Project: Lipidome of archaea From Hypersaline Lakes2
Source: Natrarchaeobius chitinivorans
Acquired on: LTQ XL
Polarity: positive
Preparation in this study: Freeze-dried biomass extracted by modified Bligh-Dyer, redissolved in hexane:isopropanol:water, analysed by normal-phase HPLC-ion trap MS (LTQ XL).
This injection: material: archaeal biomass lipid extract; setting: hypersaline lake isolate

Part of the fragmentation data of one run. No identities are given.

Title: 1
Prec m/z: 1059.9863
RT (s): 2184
m_z: 271.143; I: 10.95
m_z: 643.477; I: 14.09
m_z: 713.536; I: 54.44
m_z: 714.628; I: 9.42
m_z: 813.992; I: 7.64
m_z: 893.991; I: 11.35
m_z: 949.999; I: 5.90
m_z: 1029.909; I: 14.01
m_z: 1044.076; I: 6.18
m_z: 1057.927; I: 100.00

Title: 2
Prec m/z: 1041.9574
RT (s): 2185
m_z: 249.118; I: 24.26
m_z: 873.727; I: 3.63
m_z: 1007.920; I: 10.60
m_z: 1009.076; I: 10.61
m_z: 1009.834; I: 48.88
m_z: 1010.764; I: 22.02
m_z: 1021.883; I: 24.79
m_z: 1023.219; I: 40.09
m_z: 1023.840; I: 100.00
m_z: 1024.839; I: 49.71

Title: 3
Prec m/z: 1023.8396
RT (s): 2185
m_z: 231.039; I: 25.66
m_z: 249.006; I: 100.00
m_z: 405.353; I: 9.67
m_z: 427.464; I: 10.12
m_z: 585.501; I: 12.66
m_z: 599.434; I: 86.57
m_z: 600.509; I: 12.50
m_z: 655.501; I: 82.52
m_z: 656.565; I: 14.34
m_z: 673.544; I: 33.62

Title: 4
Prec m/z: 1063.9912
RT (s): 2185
m_z: 271.054; I: 45.11
m_z: 713.516; I: 57.23
m_z: 714.475; I: 21.82
m_z: 816.087; I: 27.11
m_z: 895.948; I: 35.02
m_z: 952.029; I: 20.45
m_z: 1031.948; I: 41.35
m_z: 1033.049; I: 29.57
m_z: 1046.029; I: 24.92
m_z: 1061.882; I: 100.00

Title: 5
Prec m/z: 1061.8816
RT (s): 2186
m_z: 271.049; I: 73.35
m_z: 527.488; I: 43.04
m_z: 813.880; I: 66.41
m_z: 816.101; I: 33.69
m_z: 893.891; I: 70.15
m_z: 895.955; I: 100.00
m_z: 950.079; I: 46.97
m_z: 951.076; I: 23.44
m_z: 1029.972; I: 46.70
m_z: 1031.918; I: 57.10

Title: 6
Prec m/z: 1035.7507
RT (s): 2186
m_z: 265.255; I: 57.76
m_z: 309.186; I: 54.05
m_z: 353.300; I: 43.36
m_z: 357.343; I: 100.00
m_z: 397.474; I: 46.07
m_z: 441.260; I: 47.05
m_z: 811.607; I: 78.47
m_z: 947.599; I: 64.36
m_z: 991.861; I: 62.40
m_z: 992.747; I: 46.17

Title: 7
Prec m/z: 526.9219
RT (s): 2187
m_z: 133.068; I: 19.24
m_z: 221.185; I: 33.64
m_z: 251.837; I: 17.79
m_z: 273.781; I: 19.36
m_z: 341.743; I: 27.05
m_z: 406.266; I: 72.07
m_z: 406.910; I: 26.51
m_z: 414.814; I: 100.00
m_z: 415.475; I: 35.84
m_z: 505.162; I: 17.02

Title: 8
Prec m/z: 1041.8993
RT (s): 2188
m_z: 231.095; I: 2.96
m_z: 249.025; I: 22.46
m_z: 1007.861; I: 14.16
m_z: 1009.028; I: 12.46
m_z: 1009.875; I: 46.17
m_z: 1010.835; I: 16.78
m_z: 1021.829; I: 32.10
m_z: 1023.193; I: 35.84
m_z: 1023.852; I: 100.00
m_z: 1024.870; I: 44.68

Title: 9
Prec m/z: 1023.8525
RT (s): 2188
m_z: 231.100; I: 13.61
m_z: 249.058; I: 100.00
m_z: 407.484; I: 29.66
m_z: 519.476; I: 8.78
m_z: 585.446; I: 7.61
m_z: 599.421; I: 54.15
m_z: 600.478; I: 8.06
m_z: 655.605; I: 61.18
m_z: 656.596; I: 19.68
m_z: 673.419; I: 22.38

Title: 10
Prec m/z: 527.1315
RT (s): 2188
m_z: 133.166; I: 16.38
m_z: 177.167; I: 17.08
m_z: 221.212; I: 28.08
m_z: 229.770; I: 25.56
m_z: 243.162; I: 19.24
m_z: 251.720; I: 20.32
m_z: 341.935; I: 41.31
m_z: 406.436; I: 93.07
m_z: 414.817; I: 100.00
m_z: 415.512; I: 37.87

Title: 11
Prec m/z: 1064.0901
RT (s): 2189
m_z: 271.071; I: 40.25
m_z: 713.510; I: 63.60
m_z: 714.554; I: 22.20
m_z: 815.954; I: 17.33
m_z: 895.887; I: 28.73
m_z: 896.941; I: 19.40
m_z: 1031.995; I: 32.50
m_z: 1032.929; I: 16.28
m_z: 1046.054; I: 15.57
m_z: 1061.885; I: 100.00

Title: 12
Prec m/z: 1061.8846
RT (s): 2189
m_z: 271.133; I: 100.00
m_z: 813.994; I: 51.87
m_z: 816.025; I: 49.49
m_z: 893.860; I: 99.37
m_z: 895.934; I: 58.48
m_z: 951.905; I: 34.18
m_z: 1030.031; I: 61.49
m_z: 1031.857; I: 78.67
m_z: 1043.994; I: 39.02
m_z: 1045.816; I: 38.35

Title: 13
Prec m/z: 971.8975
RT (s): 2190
m_z: 231.040; I: 2.20
m_z: 249.041; I: 18.37
m_z: 803.776; I: 3.53
m_z: 939.766; I: 42.87
m_z: 940.885; I: 11.02
m_z: 953.783; I: 100.00
m_z: 954.776; I: 28.30

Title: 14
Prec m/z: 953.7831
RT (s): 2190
m_z: 231.131; I: 17.14
m_z: 249.020; I: 100.00
m_z: 337.375; I: 22.44
m_z: 529.425; I: 53.71
m_z: 585.582; I: 44.12
m_z: 599.501; I: 41.41
m_z: 603.312; I: 14.07
m_z: 655.560; I: 35.16
m_z: 673.578; I: 8.37
m_z: 723.643; I: 8.52

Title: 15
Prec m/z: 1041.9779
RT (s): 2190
m_z: 231.036; I: 3.98
m_z: 249.018; I: 21.39
m_z: 1007.807; I: 15.25
m_z: 1009.043; I: 12.45
m_z: 1009.886; I: 43.12
m_z: 1010.866; I: 19.81
m_z: 1021.855; I: 35.52
m_z: 1023.056; I: 29.15
m_z: 1023.907; I: 100.00
m_z: 1024.809; I: 39.53

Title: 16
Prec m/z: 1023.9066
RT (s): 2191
m_z: 231.105; I: 22.03
m_z: 248.987; I: 100.00
m_z: 407.657; I: 30.15
m_z: 505.490; I: 8.92
m_z: 519.521; I: 9.34
m_z: 599.419; I: 66.85
m_z: 600.375; I: 8.76
m_z: 655.515; I: 60.94
m_z: 656.498; I: 17.87
m_z: 673.465; I: 19.17

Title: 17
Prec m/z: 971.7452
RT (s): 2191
m_z: 231.141; I: 2.54
m_z: 249.175; I: 16.02
m_z: 803.779; I: 3.85
m_z: 939.799; I: 44.65
m_z: 940.786; I: 5.71
m_z: 953.741; I: 100.00
m_z: 954.817; I: 13.42

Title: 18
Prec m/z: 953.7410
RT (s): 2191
m_z: 231.153; I: 27.22
m_z: 249.016; I: 100.00
m_z: 337.395; I: 14.55
m_z: 407.696; I: 14.65
m_z: 519.537; I: 7.33
m_z: 529.342; I: 44.58
m_z: 585.471; I: 38.72
m_z: 599.540; I: 33.15
m_z: 603.424; I: 10.30
m_z: 655.509; I: 21.89

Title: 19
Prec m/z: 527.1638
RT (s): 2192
m_z: 177.143; I: 17.75
m_z: 221.214; I: 36.04
m_z: 251.756; I: 28.22
m_z: 341.747; I: 28.93
m_z: 363.727; I: 22.69
m_z: 385.874; I: 21.94
m_z: 406.270; I: 75.88
m_z: 406.978; I: 31.13
m_z: 414.861; I: 100.00
m_z: 415.494; I: 43.12

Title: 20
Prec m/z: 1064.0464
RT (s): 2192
m_z: 271.072; I: 32.93
m_z: 713.502; I: 63.72
m_z: 714.539; I: 27.76
m_z: 895.839; I: 23.66
m_z: 896.910; I: 13.60
m_z: 951.989; I: 14.05
m_z: 1031.967; I: 22.88
m_z: 1032.916; I: 13.62
m_z: 1046.018; I: 12.83
m_z: 1061.882; I: 100.00

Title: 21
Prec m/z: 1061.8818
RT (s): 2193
m_z: 271.150; I: 25.39
m_z: 813.992; I: 12.36
m_z: 893.927; I: 15.88
m_z: 894.920; I: 9.12
m_z: 895.911; I: 11.59
m_z: 1029.886; I: 26.68
m_z: 1030.893; I: 10.33
m_z: 1031.945; I: 15.32
m_z: 1043.913; I: 19.76
m_z: 1061.894; I: 100.00

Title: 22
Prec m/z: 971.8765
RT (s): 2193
m_z: 231.158; I: 2.42
m_z: 249.047; I: 15.09
m_z: 803.720; I: 3.55
m_z: 939.792; I: 41.50
m_z: 940.838; I: 9.98
m_z: 953.769; I: 100.00
m_z: 954.741; I: 20.14

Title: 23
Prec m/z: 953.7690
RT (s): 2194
m_z: 231.094; I: 20.45
m_z: 249.045; I: 100.00
m_z: 337.410; I: 25.00
m_z: 407.664; I: 17.74
m_z: 529.287; I: 50.83
m_z: 585.472; I: 47.92
m_z: 599.437; I: 47.41
m_z: 603.369; I: 12.35
m_z: 655.549; I: 33.89
m_z: 673.637; I: 11.18

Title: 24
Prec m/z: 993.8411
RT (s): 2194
m_z: 271.092; I: 89.05
m_z: 745.900; I: 65.59
m_z: 825.781; I: 100.00
m_z: 826.806; I: 43.31
m_z: 881.841; I: 48.10
m_z: 882.924; I: 26.83
m_z: 961.866; I: 99.77
m_z: 962.859; I: 58.17
m_z: 975.833; I: 56.39
m_z: 976.882; I: 32.83

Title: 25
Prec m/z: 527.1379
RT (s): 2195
m_z: 133.101; I: 12.07
m_z: 221.260; I: 21.14
m_z: 229.784; I: 26.64
m_z: 251.726; I: 15.89
m_z: 319.878; I: 17.04
m_z: 341.752; I: 22.03
m_z: 363.853; I: 18.42
m_z: 406.255; I: 42.65
m_z: 407.008; I: 24.72
m_z: 414.992; I: 100.00

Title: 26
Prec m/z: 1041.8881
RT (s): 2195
m_z: 249.008; I: 22.53
m_z: 1007.839; I: 20.37
m_z: 1009.029; I: 16.32
m_z: 1009.834; I: 47.51
m_z: 1010.814; I: 12.82
m_z: 1021.857; I: 51.03
m_z: 1023.110; I: 41.87
m_z: 1023.851; I: 100.00
m_z: 1024.868; I: 36.94
m_z: 1039.937; I: 9.62

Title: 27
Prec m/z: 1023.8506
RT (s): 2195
m_z: 231.090; I: 17.82
m_z: 249.115; I: 100.00
m_z: 405.453; I: 10.34
m_z: 505.351; I: 10.69
m_z: 519.550; I: 12.77
m_z: 599.401; I: 65.14
m_z: 653.590; I: 9.47
m_z: 655.444; I: 68.65
m_z: 656.492; I: 13.31
m_z: 673.522; I: 27.81

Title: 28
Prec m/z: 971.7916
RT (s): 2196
m_z: 231.089; I: 2.10
m_z: 249.099; I: 16.03
m_z: 803.778; I: 2.53
m_z: 939.717; I: 45.46
m_z: 940.730; I: 8.59
m_z: 953.657; I: 100.00
m_z: 954.702; I: 19.20

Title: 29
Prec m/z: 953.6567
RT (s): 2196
m_z: 217.094; I: 5.74
m_z: 231.139; I: 15.47
m_z: 249.096; I: 100.00
m_z: 337.380; I: 15.93
m_z: 529.393; I: 53.47
m_z: 585.542; I: 47.12
m_z: 599.509; I: 42.26
m_z: 603.534; I: 19.56
m_z: 655.536; I: 24.60
m_z: 673.569; I: 10.10

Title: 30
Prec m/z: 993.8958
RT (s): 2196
m_z: 271.045; I: 89.39
m_z: 745.918; I: 59.00
m_z: 746.943; I: 35.47
m_z: 825.856; I: 94.53
m_z: 826.923; I: 59.99
m_z: 881.874; I: 57.63
m_z: 961.802; I: 100.00
m_z: 962.832; I: 57.34
m_z: 975.739; I: 67.41
m_z: 976.779; I: 31.86

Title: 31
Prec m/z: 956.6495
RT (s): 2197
m_z: 249.147; I: 6.03
m_z: 587.544; I: 3.42
m_z: 673.697; I: 2.29
m_z: 903.480; I: 4.21
m_z: 922.058; I: 3.00
m_z: 936.272; I: 2.29
m_z: 937.162; I: 3.40
m_z: 937.796; I: 12.30
m_z: 939.661; I: 100.00
m_z: 954.568; I: 5.49

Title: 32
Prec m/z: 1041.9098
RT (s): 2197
m_z: 249.154; I: 20.37
m_z: 1007.714; I: 19.13
m_z: 1008.850; I: 10.40
m_z: 1009.810; I: 43.24
m_z: 1010.979; I: 14.56
m_z: 1021.697; I: 36.94
m_z: 1022.796; I: 22.31
m_z: 1023.837; I: 100.00
m_z: 1024.907; I: 30.30
m_z: 1039.879; I: 11.53

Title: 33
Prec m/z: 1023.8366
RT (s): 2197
m_z: 231.111; I: 14.26
m_z: 249.115; I: 100.00
m_z: 405.459; I: 11.72
m_z: 519.482; I: 9.89
m_z: 599.484; I: 52.29
m_z: 603.336; I: 7.99
m_z: 653.524; I: 8.13
m_z: 655.470; I: 61.13
m_z: 656.528; I: 13.67
m_z: 673.488; I: 27.05

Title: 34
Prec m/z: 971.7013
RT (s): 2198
m_z: 231.116; I: 2.77
m_z: 249.092; I: 14.66
m_z: 803.692; I: 3.00
m_z: 939.770; I: 41.65
m_z: 940.722; I: 5.74
m_z: 953.740; I: 100.00
m_z: 954.709; I: 14.76

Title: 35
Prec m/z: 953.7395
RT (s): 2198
m_z: 231.156; I: 17.37
m_z: 249.143; I: 100.00
m_z: 427.432; I: 9.47
m_z: 449.495; I: 10.18
m_z: 529.471; I: 59.47
m_z: 571.454; I: 9.11
m_z: 585.411; I: 65.58
m_z: 599.376; I: 50.63
m_z: 655.525; I: 22.96
m_z: 673.445; I: 13.67

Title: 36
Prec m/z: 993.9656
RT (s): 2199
m_z: 271.077; I: 87.13
m_z: 745.911; I: 52.58
m_z: 746.873; I: 39.40
m_z: 825.880; I: 92.30
m_z: 826.817; I: 48.01
m_z: 881.955; I: 51.75
m_z: 961.850; I: 100.00
m_z: 962.925; I: 54.61
m_z: 975.956; I: 61.36
m_z: 976.950; I: 30.74

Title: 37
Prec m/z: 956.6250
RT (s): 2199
m_z: 249.161; I: 14.25
m_z: 599.361; I: 3.54
m_z: 600.465; I: 5.94
m_z: 656.647; I: 3.70
m_z: 920.657; I: 3.63
m_z: 937.502; I: 11.15
m_z: 938.687; I: 6.51
m_z: 939.695; I: 100.00
m_z: 954.217; I: 4.62
m_z: 955.082; I: 5.02

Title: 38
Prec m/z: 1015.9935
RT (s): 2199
m_z: 261.043; I: 7.36
m_z: 292.997; I: 100.00
m_z: 294.082; I: 3.19
m_z: 847.805; I: 30.74
m_z: 848.791; I: 16.04
m_z: 881.818; I: 5.25
m_z: 983.840; I: 12.52
m_z: 984.798; I: 6.92
m_z: 997.924; I: 29.57
m_z: 998.928; I: 15.97

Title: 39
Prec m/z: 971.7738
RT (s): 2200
m_z: 230.981; I: 2.85
m_z: 249.067; I: 14.48
m_z: 803.719; I: 2.85
m_z: 939.684; I: 45.63
m_z: 940.787; I: 6.31
m_z: 953.712; I: 100.00
m_z: 954.665; I: 16.74

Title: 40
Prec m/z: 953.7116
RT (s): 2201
m_z: 231.089; I: 17.40
m_z: 249.126; I: 100.00
m_z: 407.497; I: 16.14
m_z: 427.668; I: 8.10
m_z: 529.391; I: 39.38
m_z: 585.466; I: 54.49
m_z: 599.410; I: 36.21
m_z: 603.549; I: 10.75
m_z: 655.619; I: 28.39
m_z: 673.434; I: 7.76

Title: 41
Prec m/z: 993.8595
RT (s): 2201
m_z: 271.076; I: 29.49
m_z: 745.911; I: 16.81
m_z: 825.805; I: 32.69
m_z: 826.885; I: 15.82
m_z: 881.944; I: 16.80
m_z: 961.852; I: 32.47
m_z: 962.912; I: 17.47
m_z: 975.897; I: 16.99
m_z: 976.939; I: 9.86
m_z: 993.860; I: 100.00

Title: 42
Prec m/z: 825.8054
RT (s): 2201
m_z: 457.496; I: 17.77
m_z: 527.623; I: 6.28
m_z: 545.854; I: 3.34
m_z: 746.001; I: 100.00
m_z: 746.924; I: 31.40
m_z: 748.034; I: 3.88
m_z: 807.873; I: 4.71

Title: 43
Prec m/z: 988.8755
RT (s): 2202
m_z: 745.815; I: 15.72
m_z: 747.898; I: 6.39
m_z: 777.872; I: 8.07
m_z: 850.855; I: 6.88
m_z: 851.739; I: 7.53
m_z: 853.943; I: 8.28
m_z: 965.936; I: 6.40
m_z: 969.358; I: 13.17
m_z: 971.482; I: 6.34
m_z: 986.857; I: 100.00

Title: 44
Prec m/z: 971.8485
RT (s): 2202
m_z: 230.999; I: 2.82
m_z: 249.197; I: 15.06
m_z: 803.805; I: 3.55
m_z: 939.697; I: 41.72
m_z: 940.829; I: 11.86
m_z: 953.696; I: 100.00
m_z: 954.783; I: 25.37

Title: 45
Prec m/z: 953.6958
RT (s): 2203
m_z: 231.145; I: 20.28
m_z: 249.051; I: 100.00
m_z: 449.500; I: 9.03
m_z: 529.383; I: 44.63
m_z: 585.390; I: 62.55
m_z: 599.454; I: 48.44
m_z: 603.490; I: 15.21
m_z: 655.530; I: 24.91
m_z: 673.506; I: 11.24
m_z: 723.649; I: 7.76

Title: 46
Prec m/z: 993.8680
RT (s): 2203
m_z: 271.001; I: 85.17
m_z: 745.833; I: 51.80
m_z: 746.847; I: 30.37
m_z: 825.821; I: 100.00
m_z: 826.785; I: 56.25
m_z: 881.928; I: 54.57
m_z: 961.857; I: 98.80
m_z: 962.891; I: 47.57
m_z: 975.927; I: 53.22
m_z: 976.921; I: 31.76

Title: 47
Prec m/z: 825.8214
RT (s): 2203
m_z: 457.349; I: 9.27
m_z: 527.394; I: 15.40
m_z: 528.355; I: 9.75
m_z: 728.921; I: 21.12
m_z: 745.990; I: 100.00
m_z: 746.994; I: 74.13
m_z: 748.020; I: 13.46

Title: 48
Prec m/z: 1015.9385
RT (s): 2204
m_z: 260.974; I: 7.29
m_z: 293.003; I: 100.00
m_z: 293.967; I: 4.17
m_z: 847.859; I: 36.55
m_z: 848.864; I: 17.15
m_z: 881.913; I: 6.37
m_z: 983.891; I: 10.97
m_z: 984.970; I: 5.31
m_z: 997.861; I: 32.03
m_z: 998.955; I: 21.70

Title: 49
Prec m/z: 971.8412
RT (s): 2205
m_z: 231.129; I: 2.45
m_z: 249.105; I: 15.77
m_z: 803.832; I: 3.40
m_z: 939.725; I: 42.80
m_z: 940.757; I: 9.61
m_z: 953.664; I: 100.00
m_z: 954.683; I: 26.12

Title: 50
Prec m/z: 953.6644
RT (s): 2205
m_z: 231.051; I: 20.95
m_z: 249.017; I: 100.00
m_z: 449.332; I: 7.20
m_z: 529.391; I: 50.88
m_z: 585.509; I: 45.78
m_z: 599.464; I: 35.72
m_z: 603.413; I: 12.24
m_z: 655.507; I: 21.66
m_z: 656.654; I: 7.45
m_z: 673.572; I: 10.75

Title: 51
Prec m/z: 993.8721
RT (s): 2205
m_z: 271.026; I: 29.69
m_z: 745.871; I: 17.92
m_z: 746.991; I: 11.83
m_z: 825.886; I: 30.37
m_z: 826.876; I: 17.25
m_z: 881.885; I: 15.65
m_z: 961.839; I: 34.18
m_z: 962.761; I: 19.70
m_z: 975.809; I: 18.92
m_z: 993.857; I: 100.00

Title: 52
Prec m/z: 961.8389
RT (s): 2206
m_z: 256.969; I: 19.60
m_z: 457.453; I: 4.46
m_z: 527.635; I: 2.52
m_z: 528.816; I: 1.24
m_z: 593.498; I: 1.23
m_z: 681.764; I: 1.40
m_z: 745.873; I: 12.73
m_z: 746.937; I: 2.41
m_z: 959.932; I: 1.83
m_z: 961.833; I: 100.00

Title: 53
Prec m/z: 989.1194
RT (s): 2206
m_z: 851.870; I: 8.44
m_z: 852.914; I: 16.28
m_z: 921.727; I: 7.72
m_z: 941.870; I: 5.87
m_z: 955.067; I: 8.07
m_z: 964.427; I: 6.45
m_z: 965.673; I: 5.59
m_z: 969.414; I: 11.01
m_z: 970.281; I: 8.16
m_z: 986.896; I: 100.00

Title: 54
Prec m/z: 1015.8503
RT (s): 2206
m_z: 261.001; I: 6.76
m_z: 293.128; I: 100.00
m_z: 294.081; I: 3.63
m_z: 847.835; I: 32.01
m_z: 848.815; I: 16.77
m_z: 881.864; I: 4.72
m_z: 983.858; I: 11.57
m_z: 984.872; I: 6.67
m_z: 997.908; I: 32.47
m_z: 998.868; I: 18.96

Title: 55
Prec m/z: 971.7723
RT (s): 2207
m_z: 230.994; I: 2.67
m_z: 249.035; I: 16.06
m_z: 803.746; I: 3.08
m_z: 939.681; I: 45.78
m_z: 940.831; I: 8.78
m_z: 953.706; I: 100.00
m_z: 954.779; I: 20.18

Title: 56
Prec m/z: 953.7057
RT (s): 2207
m_z: 231.173; I: 21.90
m_z: 249.087; I: 100.00
m_z: 319.391; I: 8.01
m_z: 337.404; I: 24.54
m_z: 449.519; I: 7.60
m_z: 529.304; I: 59.57
m_z: 585.419; I: 69.24
m_z: 599.434; I: 48.71
m_z: 603.367; I: 19.08
m_z: 655.440; I: 25.37

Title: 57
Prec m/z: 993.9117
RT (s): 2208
m_z: 271.020; I: 26.44
m_z: 745.927; I: 18.82
m_z: 746.909; I: 11.53
m_z: 825.846; I: 30.49
m_z: 826.911; I: 18.31
m_z: 881.841; I: 15.21
m_z: 961.801; I: 30.13
m_z: 962.797; I: 19.78
m_z: 975.781; I: 19.54
m_z: 993.916; I: 100.00

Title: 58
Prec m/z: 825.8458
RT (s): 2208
m_z: 457.491; I: 11.23
m_z: 458.549; I: 8.01
m_z: 527.351; I: 8.24
m_z: 727.416; I: 4.11
m_z: 746.020; I: 100.00
m_z: 747.018; I: 46.42
m_z: 747.971; I: 2.17
m_z: 823.982; I: 8.81

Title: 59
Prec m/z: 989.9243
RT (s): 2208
m_z: 406.308; I: 48.19
m_z: 695.406; I: 20.36
m_z: 745.759; I: 29.30
m_z: 746.812; I: 39.21
m_z: 922.474; I: 34.77
m_z: 943.635; I: 20.21
m_z: 954.838; I: 28.00
m_z: 969.563; I: 31.79
m_z: 970.592; I: 21.51
m_z: 987.812; I: 100.00

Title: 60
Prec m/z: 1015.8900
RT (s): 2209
m_z: 261.055; I: 5.86
m_z: 293.025; I: 100.00
m_z: 294.039; I: 4.08
m_z: 847.872; I: 30.69
m_z: 848.842; I: 15.64
m_z: 983.747; I: 9.97
m_z: 984.786; I: 5.50
m_z: 997.731; I: 27.20
m_z: 998.844; I: 17.18
m_z: 1015.893; I: 15.54
